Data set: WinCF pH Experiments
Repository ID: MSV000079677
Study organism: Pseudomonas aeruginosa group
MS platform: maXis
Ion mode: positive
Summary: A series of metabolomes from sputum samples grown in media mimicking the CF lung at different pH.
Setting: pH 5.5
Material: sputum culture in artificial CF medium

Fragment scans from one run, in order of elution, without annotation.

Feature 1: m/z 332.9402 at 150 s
#Peak m/z, I
327.1709, 19
315.1484, 18
301.1633, 22
296.1718, 20
282.1482, 19
268.1521, 18
259.1376, 18
248.1589, 18
247.9679, 18
243.1456, 16
237.0945, 21
229.1521, 19
205.1005, 20
204.1394, 16
200.1207, 22
193.0583, 19
187.1222, 17
186.1218, 35
184.1080, 35
166.0726, 16
159.0726, 21
151.0973, 17
141.1060, 19
129.1007, 100
121.1003, 18
115.0520, 25
101.1048, 17
98.0639, 26

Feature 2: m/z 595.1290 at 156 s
#Peak m/z, I
520.2355, 10
515.6979, 11
513.7271, 11
492.0686, 11
420.8699, 9
410.0479, 10
332.0757, 17
305.0493, 15
291.0594, 9
266.1120, 10
260.0922, 12
244.1608, 11
216.0878, 13
209.0710, 11
192.0765, 24
173.0535, 10
170.0412, 10
155.0495, 11
153.0532, 10
152.0559, 82
137.0621, 16
136.0611, 100
129.0605, 9
127.0506, 9
126.0669, 10
116.0722, 11
112.0509, 24
111.0018, 9

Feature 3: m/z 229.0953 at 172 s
#Peak m/z, I
229.0954, 4
224.0281, 5
209.0105, 4
185.0937, 5
184.0947, 12
183.1302, 4
183.0904, 100
182.1255, 4
182.0817, 13
175.0674, 4
170.0721, 5
169.0730, 4
168.0675, 12
158.0988, 5
157.0907, 4
146.0562, 5
144.0800, 4
142.9845, 4
142.0882, 6
142.0624, 12
134.0579, 4
129.0762, 4
124.0869, 4
118.0646, 5
116.0207, 4
115.0531, 17
107.0466, 8
100.0780, 4

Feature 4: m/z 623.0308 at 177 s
#Peak m/z, I
623.0330, 100
588.2716, 21
549.9555, 24
541.0184, 30
540.0108, 31
510.1825, 20
509.8772, 24
504.9875, 21
502.8946, 21
477.9861, 51
452.1205, 27
438.8793, 23
438.2133, 22
424.8059, 27
383.1947, 24
326.1577, 22
324.1683, 25
312.1454, 25
311.1664, 35
288.9367, 21
272.1446, 23
244.1265, 21
182.0772, 30
171.0717, 25
169.1299, 27
167.9995, 30
159.0726, 23
130.1058, 24

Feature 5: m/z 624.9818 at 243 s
#Peak m/z, I
623.0331, 39
622.0264, 100
621.7666, 10
610.9571, 6
609.9505, 18
608.9482, 13
607.9547, 49
605.9558, 14
605.9036, 7
605.6589, 7
540.8862, 11
540.0120, 13
527.9979, 7
525.9366, 6
524.6063, 9
511.9219, 6
504.8805, 7
494.9250, 8
476.0050, 7
456.0008, 6
440.9601, 9
429.5267, 7
415.0706, 6
382.6814, 6
286.9231, 8
262.9822, 9
239.2501, 11
189.0853, 6

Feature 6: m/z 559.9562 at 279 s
#Peak m/z, I
541.0464, 9
504.2734, 9
483.0043, 10
434.9199, 13
433.3004, 11
368.9363, 10
364.9837, 13
364.0576, 11
363.2805, 12
361.1959, 12
358.2853, 11
356.9612, 15
355.1166, 11
354.9647, 27
337.1028, 13
331.1815, 15
273.1459, 9
263.0692, 10
257.0555, 10
253.1978, 9
192.1343, 11
187.0000, 9
185.0047, 11
172.0560, 10
170.9887, 12
169.9919, 9
168.9955, 100
132.0974, 10

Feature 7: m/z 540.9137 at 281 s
#Peak m/z, I
540.9141, 77
538.9126, 26
457.9406, 12
444.9191, 19
412.2876, 16
382.2656, 10
382.0314, 20
381.0792, 16
381.0320, 90
380.8833, 8
380.0345, 14
379.0312, 50
356.9434, 10
355.9465, 8
355.0194, 10
354.9440, 100
353.9498, 32
352.9472, 88
338.3100, 9
274.0288, 20
254.7312, 8
210.0682, 23
203.9948, 8
202.9533, 14
201.9500, 8
200.9542, 17
153.9994, 14
152.9996, 27

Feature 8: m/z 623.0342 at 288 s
#Peak m/z, I
623.0265, 100
621.2766, 31
584.9092, 31
568.3724, 34
549.0477, 37
541.0003, 32
513.9708, 38
512.1697, 32
497.9904, 29
485.9012, 31
482.4938, 27
477.9851, 64
465.0147, 30
426.8617, 34
415.9727, 44
375.1981, 34
371.1009, 31
367.1748, 31
366.9272, 31
353.0410, 34
318.1804, 31
210.2225, 37
200.0816, 26
191.0147, 27
185.9957, 47
132.9924, 32
118.0855, 32
105.8934, 26

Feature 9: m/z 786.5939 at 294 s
#Peak m/z, I
667.3262, 10
576.8916, 10
570.9247, 8
548.9356, 9
537.0176, 17
533.0541, 10
522.0463, 14
491.1425, 11
462.8865, 10
456.2812, 12
438.1888, 8
437.1823, 11
376.9596, 12
374.1744, 8
369.9375, 10
366.1126, 9
324.2188, 11
265.9078, 8
261.1031, 12
245.0532, 8
209.0883, 9
186.2370, 9
185.0791, 11
184.1163, 10
184.0717, 100
155.0100, 10
120.9671, 8
98.9795, 14

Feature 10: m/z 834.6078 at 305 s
#Peak m/z, I
738.1918, 8
708.9711, 11
690.6495, 12
605.0779, 9
556.8495, 10
528.7128, 8
524.0427, 15
521.0255, 12
495.2929, 9
485.1613, 9
475.9667, 9
437.2049, 12
426.3232, 14
423.1819, 11
391.2928, 12
389.1174, 8
386.8894, 10
373.2709, 50
359.0312, 8
356.2644, 9
355.2665, 11
353.2392, 10
345.1711, 12
307.8552, 8
202.1707, 8
195.1275, 10
184.0701, 100
120.0616, 15

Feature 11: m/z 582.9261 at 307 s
#Peak m/z, I
577.9332, 13
540.9172, 13
538.9036, 21
459.1095, 12
450.0188, 15
438.1869, 13
437.1888, 13
424.8271, 12
420.9844, 16
394.9461, 13
356.9620, 51
355.0945, 18
354.9618, 49
346.8718, 12
339.2762, 16
316.0529, 12
301.1259, 14
218.0617, 13
194.1152, 13
193.1277, 16
184.0786, 14
171.0005, 12
169.0216, 26
168.9931, 100
167.0889, 11
164.0604, 18
158.9075, 13
136.0796, 13

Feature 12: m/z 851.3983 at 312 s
#Peak m/z, I
761.3736, 8
679.0142, 12
631.6159, 9
617.5223, 12
575.0987, 9
568.1741, 8
522.1925, 11
505.4445, 9
499.8914, 11
495.1472, 10
455.2126, 9
455.1574, 12
453.1790, 12
439.1981, 15
438.1951, 27
438.0272, 8
437.2584, 10
437.1939, 100
437.0709, 11
423.8407, 12
416.2102, 12
397.8991, 8
396.8411, 11
272.1781, 12
204.0831, 16
186.0719, 11
184.0767, 15
158.0843, 11

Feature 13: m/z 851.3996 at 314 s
#Peak m/z, I
807.9815, 9
768.9679, 13
733.1785, 8
730.1353, 12
680.0771, 10
661.8652, 9
543.1354, 11
495.9220, 9
487.3230, 11
439.2025, 12
438.1977, 22
437.1912, 100
416.2106, 10
399.0701, 10
392.3242, 11
389.0630, 9
375.0988, 13
348.1955, 11
340.2918, 9
339.1926, 10
338.2816, 13
298.9056, 13
282.0691, 10
281.1317, 12
255.9897, 15
184.0760, 10
132.9835, 14
119.0923, 13

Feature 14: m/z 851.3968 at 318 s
#Peak m/z, I
794.6101, 8
690.2164, 8
662.2063, 7
592.2809, 12
574.6737, 7
569.3253, 8
566.0099, 10
553.1166, 8
547.8744, 7
544.1306, 9
533.1002, 9
503.3277, 7
465.9667, 10
452.1591, 7
441.9460, 8
439.1878, 7
438.2471, 8
438.1985, 23
437.1927, 100
415.2090, 6
403.3334, 7
398.6682, 7
366.1470, 8
337.2689, 6
337.2433, 7
300.8912, 7
275.1538, 10
253.1822, 8

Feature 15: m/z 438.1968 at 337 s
#Peak m/z, I
438.1957, 100
427.8231, 7
400.8938, 6
389.1601, 6
383.3546, 8
364.8282, 7
363.3110, 7
363.2012, 7
342.2446, 7
317.1599, 5
307.0671, 6
304.1384, 10
303.1190, 27
295.2150, 7
288.1469, 5
287.0950, 6
259.0866, 6
250.8217, 6
210.9840, 6
182.0694, 7
179.0591, 8
169.0499, 5
153.1741, 9
149.1330, 6
148.9379, 6
136.0842, 6
134.9996, 7
129.0967, 6

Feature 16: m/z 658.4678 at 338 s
#Peak m/z, I
536.0323, 11
520.8797, 10
513.7723, 13
513.1057, 11
442.1257, 11
438.2595, 13
437.2343, 13
437.1968, 17
406.3010, 10
367.7081, 10
354.8883, 12
349.2340, 12
332.1628, 11
303.1540, 11
291.0968, 12
288.9640, 10
264.1247, 10
262.9695, 12
253.9165, 11
251.1556, 10
245.2622, 10
244.2619, 100
243.1642, 13
242.2825, 23
225.0441, 10
207.0239, 11
133.0840, 13
119.0865, 10

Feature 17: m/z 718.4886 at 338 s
#Peak m/z, I
640.1866, 9
578.5138, 13
577.5184, 14
575.5317, 7
566.8898, 9
501.2649, 7
438.2013, 12
437.1898, 27
430.9783, 7
423.0219, 8
409.1468, 7
407.2311, 8
332.8261, 8
308.3015, 9
305.2872, 9
304.2823, 100
284.8696, 7
283.2781, 7
282.3155, 8
282.2854, 10
266.3001, 9
260.2173, 7
239.1488, 7
184.0713, 16
182.0774, 7
162.0525, 8
151.1438, 8
95.0813, 7

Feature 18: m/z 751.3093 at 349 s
#Peak m/z, I
743.1080, 12
622.0095, 9
577.5181, 11
483.2471, 11
478.9282, 10
454.2790, 9
438.1987, 41
437.2763, 10
437.1929, 100
436.1270, 13
355.9149, 13
344.9563, 9
342.3106, 13
340.3421, 20
339.2502, 11
339.1623, 9
338.2696, 9
338.0974, 19
337.1082, 45
335.2175, 13
278.0728, 15
269.2242, 11
252.1519, 11
228.1770, 14
199.1826, 10
184.0973, 10
184.0746, 33
109.1104, 11

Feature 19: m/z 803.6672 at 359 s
#Peak m/z, I
703.1081, 9
679.8998, 10
585.0469, 11
572.1466, 9
554.0759, 6
540.0859, 6
502.3029, 8
493.2114, 10
476.2768, 8
475.9320, 7
460.3074, 6
437.1862, 11
430.3022, 6
401.0296, 10
368.1546, 8
365.0450, 6
361.2682, 7
354.3047, 7
343.0323, 9
288.9373, 6
263.1793, 6
217.1088, 7
205.0297, 6
184.0729, 100
173.0249, 7
140.0738, 8
124.9945, 6
119.0834, 8

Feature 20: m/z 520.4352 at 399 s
#Peak m/z, I
518.3795, 11
465.2298, 8
452.1008, 8
445.1998, 8
400.6797, 8
339.2766, 8
323.2180, 8
273.2287, 9
270.2729, 8
251.1183, 8
244.9697, 9
244.8203, 8
244.2825, 9
243.2857, 37
242.2830, 100
211.1432, 8
199.9919, 9
184.0732, 45
164.9249, 7
163.9028, 9
149.0425, 10
135.1169, 8
124.9990, 8
124.0851, 8
118.0835, 8
112.1106, 7
112.0433, 8
66.9878, 10

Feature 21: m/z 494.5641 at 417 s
#Peak m/z, I
494.5666, 100
492.0907, 9
464.3251, 11
461.2803, 7
449.3204, 9
425.3109, 9
390.3496, 7
379.2793, 11
355.3185, 10
350.2715, 8
321.2943, 7
305.2414, 10
302.1396, 7
299.0634, 8
279.7465, 8
270.3152, 9
262.9149, 7
259.9419, 7
237.1367, 7
224.0138, 7
221.0573, 8
192.0327, 9
184.0733, 7
149.0715, 7
140.0667, 9
133.0796, 9
127.1483, 7
105.0666, 8

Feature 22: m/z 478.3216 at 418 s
#Peak m/z, I
478.3238, 100
434.2534, 12
433.3798, 8
422.9610, 10
421.2784, 8
411.7126, 11
393.2219, 12
377.2595, 8
367.1179, 12
357.2444, 8
355.2146, 8
355.0236, 8
349.2529, 9
341.3042, 9
326.9523, 9
318.3153, 11
223.1043, 11
212.1263, 12
207.1758, 9
181.1293, 10
180.9581, 14
175.0310, 10
165.1189, 10
140.0667, 9
139.0921, 10
130.1379, 11
117.0746, 10
111.0795, 9

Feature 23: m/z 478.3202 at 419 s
#Peak m/z, I
478.3194, 100
471.3279, 7
437.3024, 8
423.3158, 6
404.1317, 8
390.2466, 10
355.2288, 6
347.2675, 7
341.3071, 6
312.2156, 6
299.0592, 7
282.9300, 7
281.0773, 5
276.1435, 7
266.9652, 6
265.1657, 7
256.2719, 6
239.0932, 6
233.2250, 7
184.0675, 6
177.1091, 8
158.0913, 6
155.0741, 6
151.0972, 7
137.1295, 8
134.0948, 6
119.0875, 8
47.0646, 9

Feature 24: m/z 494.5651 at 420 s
#Peak m/z, I
494.5641, 100
487.3958, 8
480.4430, 10
465.7902, 10
457.2876, 8
357.2473, 9
355.3170, 9
344.2255, 14
321.2366, 11
303.0602, 8
299.3137, 8
299.2827, 8
267.1862, 11
263.1271, 8
258.1529, 8
256.2552, 8
256.2210, 7
253.2198, 9
250.2111, 10
221.1425, 10
215.0891, 15
214.9113, 12
213.1606, 9
184.0748, 10
155.0098, 7
141.0704, 8
140.0664, 8
116.0357, 11

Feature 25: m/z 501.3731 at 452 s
#Peak m/z, I
501.3736, 100
477.8095, 16
465.3173, 14
464.3487, 13
459.1248, 10
435.2711, 11
419.5076, 12
403.3240, 10
397.3144, 12
358.2240, 10
346.1452, 14
333.2712, 13
325.2063, 12
321.2358, 11
315.1865, 11
293.1683, 10
287.1412, 10
285.1740, 12
259.1209, 11
234.9703, 12
215.0508, 12
176.0257, 13
140.1390, 13
140.0637, 12
135.0815, 13
135.0006, 12
127.1231, 12
104.1046, 12

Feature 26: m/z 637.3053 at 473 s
#Peak m/z, I
637.3041, 15
583.2439, 12
582.2493, 56
581.3380, 11
581.2395, 100
568.3722, 10
527.2231, 10
526.1771, 16
525.1771, 44
523.1778, 10
495.4576, 11
495.4018, 20
469.1172, 18
423.6681, 11
394.0806, 17
393.0896, 26
387.0688, 10
339.1734, 12
336.2802, 11
313.1088, 10
297.1650, 11
270.3234, 10
265.2761, 12
250.1768, 10
207.0497, 11
147.1218, 12
134.0926, 11
123.1213, 11

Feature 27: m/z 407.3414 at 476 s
#Peak m/z, I
407.3411, 100
405.2954, 6
362.3072, 6
361.2559, 6
339.3412, 6
339.2204, 7
301.1389, 5
291.2760, 7
275.2554, 5
265.2685, 11
264.2673, 20
251.1729, 5
250.1754, 8
238.8103, 5
236.1657, 5
192.1450, 5
185.0999, 7
184.0712, 54
177.1116, 6
169.1194, 5
165.1067, 5
152.8443, 5
150.0889, 7
142.1205, 6
137.0775, 5
123.0748, 6
121.0980, 7
49.9072, 6

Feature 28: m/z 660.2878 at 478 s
#Peak m/z, I
660.2891, 100
657.9960, 10
641.4680, 9
640.3105, 16
639.3033, 10
615.4615, 9
600.4664, 10
584.2547, 10
584.1988, 14
581.1375, 9
567.0539, 9
564.5290, 11
527.1806, 12
520.5042, 18
503.2905, 10
502.4951, 11
464.2119, 9
409.0411, 9
392.1883, 10
391.1536, 11
366.2676, 9
351.1674, 9
332.1220, 10
277.1085, 10
266.1697, 9
264.2577, 17
148.1162, 12
133.0882, 11

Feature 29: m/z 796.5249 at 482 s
#Peak m/z, I
794.5726, 11
793.5753, 8
739.5054, 8
739.4437, 12
738.4475, 12
737.5058, 9
737.4469, 7
734.5460, 7
663.2873, 8
653.5478, 10
601.5483, 7
536.4984, 8
519.5042, 8
518.4904, 11
510.5554, 11
432.4413, 7
408.3117, 9
318.1277, 7
308.0927, 8
215.1336, 7
204.0866, 24
195.0027, 10
186.0746, 10
184.0723, 100
168.0678, 14
164.9556, 7
162.9540, 27
138.0541, 11

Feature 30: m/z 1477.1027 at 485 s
#Peak m/z, I
1300.7094, 8
1297.4709, 9
1294.8373, 12
870.5841, 9
831.6505, 8
782.5613, 10
774.6488, 11
766.1410, 9
764.5132, 10
761.7730, 12
761.5916, 16
760.7168, 10
760.6777, 15
760.5908, 53
760.2941, 10
759.5731, 76
758.6890, 14
758.5721, 100
757.3191, 12
752.9273, 8
734.5673, 11
732.2891, 11
731.6074, 12
565.3292, 11
528.1960, 8
513.2071, 9
512.2041, 8
184.0717, 20

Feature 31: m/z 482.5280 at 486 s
#Peak m/z, I
482.5277, 100
480.5113, 71
465.5204, 9
464.5206, 10
422.4701, 10
384.2383, 10
375.8181, 8
369.6776, 11
364.3651, 8
360.8901, 10
352.3987, 12
286.3085, 9
283.3317, 8
282.3144, 12
275.2361, 10
259.2754, 9
258.2796, 16
254.2811, 42
247.0894, 9
228.2311, 10
226.2516, 11
199.0537, 10
169.0447, 13
132.1203, 9
131.0463, 12
127.1482, 10
110.9725, 10
97.0979, 8

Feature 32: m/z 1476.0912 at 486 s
#Peak m/z, I
1422.1005, 6
1316.0815, 7
1231.9579, 9
1223.4542, 7
1201.1338, 6
1083.2965, 7
823.4899, 6
817.6761, 7
788.6031, 8
763.6008, 6
762.8704, 6
762.5959, 6
761.5872, 19
760.5784, 31
759.6975, 9
759.5757, 48
758.6544, 7
758.5647, 100
758.4297, 9
757.9973, 6
757.5103, 6
756.6461, 6
736.5725, 9
734.5768, 10
719.5742, 12
512.1982, 14
185.0804, 7
184.0974, 8

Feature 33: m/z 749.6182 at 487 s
#Peak m/z, I
749.6235, 3
746.5938, 3
746.5038, 3
740.5306, 4
648.6313, 3
634.6154, 2
606.5524, 13
605.5471, 19
604.5314, 6
603.5520, 3
482.4756, 2
405.3035, 3
366.1275, 3
339.2854, 2
267.1115, 2
266.2545, 2
233.1219, 3
199.1292, 4
196.1697, 2
185.1533, 3
185.0737, 16
184.0723, 100
168.0628, 5
163.1449, 3
159.0751, 2
126.1325, 3
111.1170, 3
111.0855, 3

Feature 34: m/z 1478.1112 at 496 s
#Peak m/z, I
1308.0809, 7
1300.2634, 7
1280.3776, 9
1188.3120, 15
941.8326, 8
839.6599, 7
831.6897, 7
794.6149, 7
784.5551, 7
780.5408, 9
763.6057, 7
763.0840, 6
761.5872, 19
760.5829, 58
759.5731, 54
758.6777, 12
758.5646, 100
757.7086, 10
756.5397, 7
734.5531, 8
733.6337, 11
732.6176, 7
638.4370, 7
513.1953, 9
512.2068, 7
495.5618, 9
366.1390, 9
184.0776, 9

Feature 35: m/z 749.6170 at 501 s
#Peak m/z, I
747.6363, 2
743.5786, 2
607.5539, 4
606.5524, 11
605.5433, 15
604.5335, 7
599.4952, 3
507.4021, 3
494.5768, 2
481.2796, 2
390.3004, 2
345.2587, 2
341.3068, 2
239.2283, 2
185.0750, 10
184.0718, 100
177.0931, 2
171.1210, 2
155.0023, 3
141.8647, 2
127.9224, 3
121.8605, 2

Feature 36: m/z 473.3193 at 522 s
#Peak m/z, I
433.3270, 5
418.2677, 8
370.2103, 6
368.3309, 6
363.2011, 21
362.9865, 6
362.1977, 28
361.2747, 9
361.1930, 100
346.3399, 6
339.2478, 6
308.3235, 6
307.1378, 5
306.1344, 8
305.1305, 62
304.7006, 6
299.2359, 7
298.3014, 6
296.2450, 6
255.1447, 8
249.0685, 23
239.1896, 7
222.1142, 6
221.0815, 7
197.1183, 6
166.0939, 6
161.1030, 6
119.0816, 6

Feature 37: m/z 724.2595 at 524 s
#Peak m/z, I
722.5900, 4
720.5958, 6
702.2292, 4
701.7763, 5
687.2420, 6
686.2350, 7
685.2349, 31
684.2347, 25
683.2337, 62
667.4896, 6
666.4865, 12
605.5532, 5
580.5294, 7
565.2313, 5
542.4965, 7
494.5630, 4
386.3506, 5
385.3041, 6
280.2658, 4
266.2522, 4
220.2102, 4
189.0831, 4
186.0796, 4
185.0756, 28
184.0719, 100
180.8541, 5
165.1600, 5
124.9958, 4

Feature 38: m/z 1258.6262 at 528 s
#Peak m/z, I
1240.9152, 10
1138.2163, 11
1016.3503, 11
868.6816, 11
858.6221, 12
830.5735, 11
782.5687, 14
780.5397, 19
772.5173, 10
761.5880, 9
760.7007, 11
760.5789, 27
734.5743, 10
643.2885, 37
638.3403, 38
625.9801, 10
625.6668, 10
625.3387, 11
624.6728, 12
623.3304, 28
623.2874, 9
622.3859, 10
622.3090, 52
622.0820, 11
621.3090, 100
620.2589, 13
613.4802, 9
184.0724, 13

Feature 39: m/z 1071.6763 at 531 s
#Peak m/z, I
1024.7617, 11
839.6548, 10
784.5869, 15
783.5622, 11
782.5818, 14
780.5742, 10
762.5905, 11
744.7242, 12
743.6071, 14
719.5850, 10
647.5660, 10
644.2928, 23
643.2909, 92
627.5051, 10
539.6144, 12
538.6056, 10
452.3782, 32
451.3734, 100
451.2254, 13
450.9088, 11
449.2430, 10
446.3657, 11
417.2849, 11
357.1913, 13
299.0664, 14
269.1820, 11
184.0794, 20
104.1070, 15

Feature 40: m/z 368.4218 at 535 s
#Peak m/z, I
368.4231, 100
366.3118, 14
352.9546, 7
352.3582, 13
338.3426, 13
336.3637, 9
335.3473, 7
334.3460, 12
326.3412, 8
324.3330, 14
320.3216, 14
319.8095, 12
308.2872, 8
293.2677, 9
280.2914, 7
265.2823, 9
264.2637, 21
240.2688, 11
203.1182, 8
196.0779, 9
184.0741, 12
183.0657, 11
145.0959, 14
135.1141, 10
111.0436, 10
109.1021, 15
105.0745, 12
96.0827, 30

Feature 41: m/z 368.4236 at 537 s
#Peak m/z, I
368.4237, 100
366.3906, 7
366.3107, 7
353.3735, 6
353.1793, 7
352.4138, 7
352.3555, 19
336.2986, 9
332.2354, 6
331.7972, 7
328.2114, 8
326.3521, 5
313.1758, 5
297.3297, 5
294.3210, 7
267.0891, 6
266.1641, 7
265.2730, 5
255.1281, 6
213.1175, 12
191.1713, 6
188.1518, 8
184.1865, 11
184.0733, 9
164.0986, 8
161.1359, 6
116.1023, 9
111.0417, 8

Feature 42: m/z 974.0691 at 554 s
#Peak m/z, I
797.6115, 4
725.5885, 4
705.4874, 4
536.5945, 4
519.4205, 4
497.7956, 4
497.5727, 4
496.5610, 11
496.2135, 5
495.5681, 38
495.2752, 4
494.5653, 100
493.2953, 4
449.0287, 4
442.3143, 5
441.2894, 4
440.4141, 4
428.3376, 3
417.2895, 4
371.1931, 4
316.0284, 5
218.0824, 4
184.0729, 9
148.0781, 4
140.0655, 5
118.0834, 5
54.9093, 4
52.9432, 6

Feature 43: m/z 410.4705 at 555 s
#Peak m/z, I
410.4697, 100
408.3350, 6
406.1447, 7
368.3869, 6
368.2801, 3
357.3454, 5
354.4167, 3
352.3465, 5
301.1395, 6
289.2073, 5
288.1333, 5
284.2861, 4
264.2636, 10
261.2830, 5
242.2863, 13
237.1487, 4
212.2364, 6
194.1511, 7
188.0835, 6
184.0721, 23
177.1622, 6
137.1320, 5
124.9984, 6
121.0983, 5

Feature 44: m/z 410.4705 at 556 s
#Peak m/z, I
410.4702, 100
408.4550, 4
408.3706, 4
396.3648, 6
378.3498, 3
370.1971, 3
310.3358, 4
306.2382, 4
296.3222, 5
284.1450, 6
283.2845, 5
264.2659, 22
242.2757, 3
214.2492, 4
210.0838, 5
198.2213, 5
196.0750, 6
190.0430, 4
186.2187, 7
185.0775, 7
184.0736, 8
178.8089, 3
158.1988, 3
135.0009, 5
125.0053, 4
119.0840, 6
107.0850, 5
97.0606, 6

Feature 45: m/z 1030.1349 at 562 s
#Peak m/z, I
1001.7157, 6
836.3102, 5
756.5206, 5
726.5486, 6
553.5786, 5
552.6062, 6
540.5321, 5
500.3210, 5
498.4153, 5
496.5682, 6
495.6677, 6
495.5683, 37
495.5128, 6
494.5628, 100
494.1862, 5
493.4352, 5
482.5560, 6
480.0681, 6
477.1718, 5
464.2682, 8
452.7249, 6
411.4897, 5
338.1523, 5
322.2419, 6
301.9019, 5
299.0625, 6
246.0870, 5
167.1039, 5

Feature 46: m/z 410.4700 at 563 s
#Peak m/z, I
410.4704, 100
408.3745, 2
385.0333, 3
380.2311, 2
378.1602, 2
352.3607, 2
338.2838, 2
329.2522, 2
297.3290, 2
284.2923, 3
265.2529, 2
242.2835, 3
215.2464, 2
214.2492, 4
195.1019, 3
186.2195, 2
186.0658, 3
185.0747, 2
184.0744, 6
179.1758, 2
175.9706, 2
166.0597, 2
154.0978, 2
137.1294, 3
136.1210, 2
125.0752, 3
113.0974, 3
110.1030, 2

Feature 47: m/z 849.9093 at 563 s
#Peak m/z, I
813.9218, 11
746.5684, 10
685.6791, 11
667.4843, 10
575.4998, 14
538.5823, 11
535.4654, 10
513.3704, 11
511.5605, 55
510.6508, 10
510.5580, 92
508.6118, 18
508.5695, 14
496.5499, 14
495.5665, 21
494.5591, 95
482.5355, 11
480.5117, 12
478.3535, 12
374.3006, 12
218.0612, 10
186.0712, 9
185.1126, 12
185.0753, 23
184.0719, 100
162.1434, 10
114.0188, 10
104.1088, 12

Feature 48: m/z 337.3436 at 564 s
#Peak m/z, I
322.1671, 49
303.0255, 40
298.3052, 57
294.3034, 57
284.2892, 58
281.1340, 37
279.1245, 73
277.1188, 50
269.2208, 52
255.1117, 39
237.1128, 69
216.1224, 71
214.0991, 60
177.0827, 80
177.0112, 60
159.0776, 65
158.1538, 81
156.1404, 46
154.1201, 52
149.1318, 54
144.1409, 100
137.1295, 69
137.0643, 49
135.1164, 74
123.1123, 75
109.1000, 80
95.0841, 86
93.0703, 58

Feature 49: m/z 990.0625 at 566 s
#Peak m/z, I
850.9512, 9
831.6996, 9
756.5209, 8
733.7830, 8
634.6843, 8
513.4600, 8
512.5710, 13
511.5641, 47
510.5580, 100
509.5683, 18
508.6102, 9
508.5698, 16
508.4589, 8
495.5656, 8
495.4912, 11
494.5483, 11
481.5060, 8
481.3664, 8
480.5207, 8
466.2829, 8
456.3267, 8
455.3134, 13
383.2719, 8
370.2922, 10
354.3745, 9
311.1728, 8
220.1383, 8
104.1067, 9

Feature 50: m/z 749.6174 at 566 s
#Peak m/z, I
747.8529, 3
746.6115, 2
606.5545, 7
605.6538, 2
605.5459, 22
605.4668, 2
604.5329, 11
587.5621, 2
587.5091, 2
538.5869, 2
510.4061, 3
494.5546, 3
419.2636, 3
366.2296, 2
361.2650, 3
337.2825, 3
308.2787, 2
221.2368, 2
186.0799, 3
185.0754, 17
184.0714, 100
183.1407, 2
149.0660, 3
137.0827, 2
119.0867, 2
110.0716, 2
95.0887, 2
87.9775, 3

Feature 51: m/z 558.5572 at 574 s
#Peak m/z, I
558.5545, 100
556.7607, 17
503.5024, 13
498.2794, 15
486.8181, 14
454.6996, 13
433.2932, 15
432.4288, 13
431.3629, 12
416.2873, 14
359.2462, 13
334.3116, 15
307.2593, 15
301.1435, 13
298.2974, 16
287.2269, 18
285.2426, 14
223.1994, 15
221.0515, 11
207.1387, 12
206.1243, 14
188.8425, 15
178.9929, 13
175.0916, 15
138.0976, 11
133.1118, 17
122.0936, 17
105.0708, 12
